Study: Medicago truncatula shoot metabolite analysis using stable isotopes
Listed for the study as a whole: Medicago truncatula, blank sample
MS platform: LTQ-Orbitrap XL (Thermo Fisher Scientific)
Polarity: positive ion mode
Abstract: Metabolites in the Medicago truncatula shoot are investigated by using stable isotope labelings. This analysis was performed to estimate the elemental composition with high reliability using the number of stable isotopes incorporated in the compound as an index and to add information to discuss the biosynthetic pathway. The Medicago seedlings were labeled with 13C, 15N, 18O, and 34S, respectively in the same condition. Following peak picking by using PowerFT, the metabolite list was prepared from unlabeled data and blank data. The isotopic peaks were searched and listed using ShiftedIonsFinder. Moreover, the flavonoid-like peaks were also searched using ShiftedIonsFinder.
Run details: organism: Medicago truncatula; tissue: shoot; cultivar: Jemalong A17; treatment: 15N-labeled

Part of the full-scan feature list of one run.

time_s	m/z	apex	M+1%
1187	452.213	2.5e5	18
1189	456.245	6.4e5	24
1189	484.276	4.7e5	21
1189	289.082	3.6e5	15
1189	439.218	2.6e5	-
1189	261.087	2.4e5	13
1189	683.294	2.3e5	-
1189	461.200	2.0e5	-
1189	247.180	1.5e5	-
1189	687.281	1.4e5	39
1189	536.199	1.3e5	-
1191	308.090	5.7e5	15
1191	404.156	5.1e5	17
1191	329.075	4.8e5	14
1191	317.137	1.9e5	-
1191	352.151	1.8e5	18
1191	189.128	1.3e5	-
1191	613.179	1.2e5	-
1193	408.191	5.8e5	45
1193	799.410	5.6e5	45
1193	223.091	3.0e5	22
1193	214.086	2.9e5	22
1193	473.170	2.9e5	16
1193	712.330	2.7e5	-
1193	695.304	2.5e5	36
1193	717.286	2.4e5	23
1193	371.207	1.8e5	24
1193	367.129	1.8e5	-
1193	151.112	1.5e5	-
1193	681.278	1.5e5	23
1193	409.111	1.4e5	16
1193	167.143	1.2e5	-
1195	728.372	4.1e5	32
1195	733.327	3.2e5	39
1195	375.149	2.4e5	-
1195	425.250	1.9e5	43
1195	345.145	1.7e5	-
1195	424.752	1.4e5	-
1195	408.214	1.1e5	-
1196	454.229	6.7e5	22
1196	395.160	4.8e5	20
1196	440.218	4.7e5	22
1196	201.558	3.5e5	16
1196	368.192	2.8e5	-
1196	305.124	2.8e5	12
1196	231.050	2.5e5	12
1196	438.224	2.4e5	-
1196	393.166	2.2e5	-
1196	394.163	2.0e5	-
1196	439.223	1.9e5	-
1196	459.185	1.8e5	18
1196	662.288	1.4e5	-
1196	792.440	1.4e5	43
1196	127.039	1.2e5	-
1198	390.213	3.0e5	20
1198	726.356	2.9e5	-
1198	345.155	1.8e5	-
1198	731.311	1.7e5	-
1198	374.142	1.6e5	-
1198	408.224	1.5e5	-
1198	441.234	1.3e5	-
1200	233.591	5.0e5	25
1200	773.397	3.7e5	-
1200	607.131	3.0e5	28
1200	404.229	2.8e5	22
1200	790.424	1.9e5	-
1200	107.086	1.8e5	-
1200	213.078	1.5e5	-
1200	222.083	1.4e5	26
1200	693.288	1.3e5	30
1200	471.155	1.2e5	-
1202	476.177	3.2e5	21
1202	331.151	3.0e5	-
1202	417.176	1.8e5	-
1202	538.287	1.7e5	21
1202	417.119	1.7e5	-
1204	225.089	2.3e5	-
1204	224.092	2.0e5	-
1204	455.250	1.7e5	-
1206	439.218	2.9e5	-
1206	193.537	1.5e5	-
1208	379.101	2.5e5	-
1208	195.066	2.2e5	-
1208	348.148	1.6e5	-
1208	357.119	1.4e5	-
1211	370.244	6.8e5	16
1211	369.191	2.9e5	21
1211	347.168	1.8e5	-
1211	227.128	1.7e5	-
1211	424.218	1.4e5	-
1211	460.312	1.3e5	-
1213	289.071	5.4e5	18
1213	451.124	3.2e5	23
1213	510.255	1.8e5	-
1213	593.151	1.5e5	-
1213	473.106	1.5e5	-
1215	365.135	1.2e5	-
1217	209.154	4.9e5	14
1217	227.164	3.7e5	-
1217	371.207	2.6e5	-
1217	234.599	2.4e5	-
1217	389.218	1.7e5	-
1217	214.086	1.6e5	-
1219	345.116	4.6e5	11
1219	249.061	3.5e5	9
1219	565.156	2.0e5	-
1219	368.192	1.8e5	-
1219	551.188	1.6e5	-
1219	374.145	1.6e5	37
1219	167.107	1.2e5	-
1221	489.198	3.9e5	21
1221	185.117	1.4e5	-
1221	132.004	1.2e5	-
1224	392.229	5.4e5	19
1224	513.195	4.6e5	27
1224	434.166	2.5e5	18
1224	455.192	2.4e5	-
1224	265.084	2.3e5	26
1224	364.197	1.7e5	-
1224	434.239	1.7e5	-
1224	191.143	1.5e5	-
1224	536.271	1.3e5	-
1224	369.153	1.1e5	-
1226	375.127	6.5e5	15
1226	406.208	5.8e5	20
1226	209.118	3.5e5	11
1226	353.145	3.4e5	14
1226	177.112	2.7e5	-
1226	411.163	2.6e5	-
1226	216.563	2.6e5	-
1226	398.203	1.6e5	-
1226	493.172	1.4e5	-
1226	473.203	1.3e5	25
1228	444.245	5.1e5	18
1228	348.148	4.0e5	17
1228	459.205	2.8e5	24
1228	427.218	2.6e5	-
1228	449.200	1.9e5	-
1228	119.107	1.9e5	-
1228	265.165	1.8e5	-
1228	309.119	1.5e5	-
1228	381.176	1.2e5	-
1228	472.276	1.2e5	-
1230	593.151	2.7e5	32
1230	492.245	1.3e5	-
1232	409.184	1.3e5	-
1232	432.260	1.3e5	-
1234	417.174	5.0e5	16
1234	387.202	4.7e5	19
1234	249.061	3.3e5	-
1234	377.181	3.1e5	20
1234	440.250	2.4e5	20
1234	129.128	2.0e5	8
1234	412.218	2.0e5	-
1234	217.073	1.9e5	-
1236	169.062	3.5e5	17
1236	365.113	3.2e5	13
1238	180.570	7.7e5	18
1238	583.295	6.3e5	25
1238	452.214	3.5e5	24
1238	440.210	3.2e5	-
1238	160.057	3.2e5	15
1238	309.191	3.2e5	15
1238	333.166	2.4e5	-
1238	147.138	2.4e5	-
1238	561.313	2.2e5	-
1238	395.096	2.2e5	20
1238	457.169	2.1e5	21
1238	151.112	2.1e5	-
1238	299.184	1.7e5	34
1238	319.116	1.7e5	-
1238	331.173	1.2e5	-
1238	435.187	1.2e5	-
1240	390.140	5.6e5	15
1242	238.071	4.2e5	12
1242	398.203	2.8e5	17
1244	359.171	3.5e5	19
1244	363.166	1.7e5	-
1244	404.229	1.5e5	-
1246	346.142	6.6e5	19
1246	463.124	3.4e5	22
1246	363.156	3.0e5	24
1246	439.218	2.0e5	23
1246	408.214	1.9e5	-
1246	412.201	1.6e5	-
1246	385.138	1.6e5	-
1246	364.153	1.5e5	-
1246	207.138	1.3e5	13
1248	530.214	1.5e5	46
1248	532.194	1.3e5	-
1248	533.205	1.2e5	23
1250	414.198	3.6e5	15
1250	379.161	2.4e5	-
1250	323.098	2.0e5	-
1250	352.161	1.6e5	-
1250	419.153	1.5e5	-
1250	612.251	1.4e5	-
1250	410.204	1.4e5	-
1250	393.176	1.3e5	18
1252	389.218	3.9e5	23
1252	492.245	3.0e5	27
1254	193.578	2.3e5	23
1256	324.202	7.8e5	17
1256	535.146	2.6e5	28
1256	658.235	2.5e5	29
1256	127.112	2.2e5	-
1256	623.198	2.1e5	30
1256	109.101	1.7e5	-
1256	334.128	1.5e5	-
1256	323.088	1.5e5	-
1258	651.285	1.3e5	-
1260	231.050	7.5e5	10
1260	645.261	6.0e5	29
1260	287.113	3.7e5	12
1260	503.171	3.5e5	53
1260	127.039	3.5e5	-
1260	345.145	3.3e5	-
1260	571.188	2.5e5	24
1260	553.177	2.0e5	-
1260	365.150	1.5e5	-
1260	349.140	1.3e5	-
1260	627.251	1.2e5	-
1262	368.192	7.4e5	17
1262	190.050	3.9e5	17
1262	363.156	3.1e5	-
1262	683.208	3.0e5	28
1262	341.158	3.0e5	27
1262	361.081	2.2e5	12
1262	407.087	1.9e5	15
1262	361.090	1.5e5	-
1262	346.142	1.5e5	-
1262	364.153	1.4e5	-
1262	689.226	1.4e5	27
1262	347.139	1.4e5	-
1262	367.098	1.3e5	12
1262	408.214	1.2e5	-
1264	387.202	4.3e5	20
1264	1003.405	2.0e5	59
1264	225.149	1.9e5	13
1266	684.268	6.9e5	-
1266	682.273	6.6e5	-
1266	380.629	1.6e5	-
1266	703.260	1.3e5	-
1268	352.161	3.2e5	-
1268	514.219	2.8e5	49
1268	517.211	2.7e5	27
1270	145.123	7.3e5	-
1270	329.158	7.1e5	14
1270	324.202	5.7e5	13
1270	658.235	5.1e5	34
1270	624.287	3.7e5	30
1270	698.288	2.5e5	-
1270	623.198	1.9e5	39
1270	193.578	1.6e5	-
1270	550.250	1.6e5	-
1270	360.129	1.5e5	-
1270	219.100	1.1e5	-
1270	109.101	1.1e5	-
1272	462.161	4.1e5	-
1272	492.172	2.5e5	24
1272	467.117	2.4e5	-
1272	454.229	1.8e5	20
1272	493.135	1.7e5	-
1272	127.112	1.5e5	-
1272	497.127	1.2e5	-
1274	475.145	4.9e5	22
1274	508.240	2.8e5	21
1274	175.148	1.4e5	-
1274	503.119	1.4e5	-
1274	351.119	1.3e5	-
1277	378.140	2.3e5	-
1277	326.181	1.6e5	-
1277	408.187	1.5e5	-
1277	281.165	1.2e5	-
1279	409.176	5.0e5	22
1279	495.185	4.9e5	24
1279	207.138	3.4e5	-
1279	455.192	2.5e5	27
1279	256.078	2.4e5	-
1279	518.260	2.2e5	23
1279	408.179	2.0e5	-
1281	407.182	2.5e5	-
1281	437.202	2.3e5	21
1281	223.133	1.1e5	-
1283	405.202	6.5e5	19
1283	393.176	4.5e5	20
1283	404.205	3.4e5	-
1283	387.202	3.4e5	19
1283	459.185	2.8e5	20
1283	403.208	2.4e5	-
1283	375.166	1.7e5	-
1283	415.158	1.4e5	-
1285	679.282	4.7e5	28
1285	696.309	2.0e5	25
1285	333.264	1.5e5	-
1286	412.219	7.5e5	41
1286	389.143	4.8e5	18
1286	513.167	3.6e5	22
1286	293.087	3.0e5	-
1286	311.098	3.0e5	-
1286	858.399	2.7e5	47
1286	275.077	2.1e5	-
1286	559.171	1.7e5	32
1286	353.150	1.3e5	-
1286	863.354	1.2e5	-
1288	107.384	6.9e5	-
1288	439.197	5.2e5	22
1288	968.404	4.4e5	106
1288	151.112	4.1e5	-
1288	167.143	3.5e5	13
1288	107.496	3.2e5	-
1288	519.183	2.7e5	22
1288	987.375	2.2e5	47
1288	107.935	2.0e5	-
1288	191.143	1.9e5	16
1288	421.187	1.8e5	22
1288	175.148	1.6e5	-
1288	551.248	1.6e5	34
1288	993.394	1.4e5	47
1288	529.138	1.2e5	31
1288	552.209	1.1e5	-
1288	479.104	1.1e5	-
1290	328.062	3.7e5	12
1290	227.165	3.3e5	13
1290	209.157	3.0e5	-
1290	209.150	1.7e5	-
1290	528.130	1.4e5	-
1290	327.065	1.3e5	-
1290	492.265	1.3e5	-
1290	209.160	1.2e5	-
1291	231.100	6.7e5	10
1291	230.103	3.5e5	9
1293	300.158	1.4e5	-
1293	301.155	1.2e5	-
1295	277.600	3.6e5	29
1295	826.372	2.9e5	39
1295	431.156	2.9e5	21
1295	380.192	2.8e5	17
1295	448.182	2.6e5	16
1295	266.091	1.8e5	23
1295	831.327	1.6e5	50
1295	183.102	1.3e5	-
1295	658.235	1.3e5	-
1295	424.150	1.2e5	-
1297	219.100	3.0e5	10
1297	383.207	2.6e5	21
1297	218.103	1.3e5	-
1297	363.166	1.3e5	-
1297	398.203	1.2e5	-
1301	377.220	6.0e5	22
1301	438.234	5.4e5	25
1301	216.065	4.7e5	20
1301	231.050	2.4e5	12
1301	523.146	2.3e5	25
1301	559.239	1.8e5	-
1301	376.223	1.6e5	-
1301	431.123	1.4e5	-
1301	357.155	1.3e5	-
1301	884.414	1.2e5	50
1302	397.186	3.2e5	21
1302	576.266	3.0e5	31
1302	889.349	1.4e5	49
1302	105.018	1.1e5	-
1304	323.088	2.6e5	16
1304	450.161	2.2e5	-
1304	433.135	1.8e5	-
1304	187.044	1.4e5	-
1304	536.271	1.4e5	23
1306	357.116	5.8e5	-
1306	274.069	4.7e5	13
1306	453.234	1.8e5	-
1306	175.039	1.8e5	-
1306	297.145	1.7e5	14
1306	104.034	1.6e5	-
1306	234.076	1.6e5	-
1306	290.197	1.4e5	17
1306	317.124	1.2e5	-
1309	495.184	3.4e5	25
1309	518.260	1.5e5	27
1309	455.192	1.2e5	-
1310	365.085	4.3e5	17
1310	211.542	4.2e5	18
1310	490.229	3.5e5	25
1310	207.138	3.1e5	11
1310	388.161	1.4e5	-
1310	438.198	1.2e5	-
1310	408.187	1.2e5	-
1310	256.078	1.1e5	-
1312	457.208	4.8e5	23
1312	469.265	4.5e5	25
1312	629.243	4.0e5	33
1312	475.218	3.7e5	-
1312	556.261	3.2e5	-
1312	521.224	2.6e5	-
1312	539.234	1.5e5	-
1312	652.319	1.4e5	-
1312	561.216	1.4e5	-
1312	307.212	1.3e5	-
1312	553.288	1.2e5	24
1312	439.197	1.1e5	-
